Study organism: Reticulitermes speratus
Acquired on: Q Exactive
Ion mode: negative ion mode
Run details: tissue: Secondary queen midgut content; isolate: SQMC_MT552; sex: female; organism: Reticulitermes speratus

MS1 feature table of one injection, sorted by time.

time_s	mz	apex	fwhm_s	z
1600	304.9583	1.4e4	76	-
1602	349.9446	2.5e4	63	-
1602	432.8558	1.9e4	42	-
1602	572.7901	1.7e4	205	-
1602	456.8861	1.7e4	43	-
1603	294.8852	2.3e4	60	-
1605	534.8062	1.7e4	8	-
1605	237.9075	1.3e4	54	-
1606	660.8241	1.4e4	14	-
1608	535.8060	1.7e4	100	-
1608	588.7641	1.4e4	47	-
1611	508.4363	1.6e4	13	-
1613	346.0557	1.5e4	34	-
1615	354.9574	2.4e4	89	-
1615	334.8650	2.0e4	85	-
1615	432.8202	1.6e4	14	-
1615	266.9685	1.6e4	59	-
1615	348.8701	1.5e4	205	-
1617	613.2303	3.3e4	12	-
1617	599.2321	2.7e4	19	-
1617	602.7941	2.2e4	25	-
1617	586.8200	2.2e4	99	-
1617	628.1865	2.0e4	27	-
1617	442.8826	1.9e4	24	-
1617	542.8226	1.9e4	54	-
1617	473.8374	1.6e4	37	-
1619	597.2563	2.8e4	17	1
1619	519.2399	2.6e4	25	-
1619	608.8109	2.5e4	105	-
1619	614.8275	1.6e4	21	-
1619	488.8791	1.6e4	91	-
1619	624.7837	1.5e4	14	-
1620	483.2628	2.6e4	25	-
1620	434.8932	1.5e4	45	-
1622	386.8606	1.6e4	32	-
1622	407.8264	1.4e4	36	-
1623	242.9758	1.4e4	45	-
1625	492.8558	1.6e4	26	-
1630	520.8324	1.4e4	32	-
1632	530.8665	2.8e4	142	-
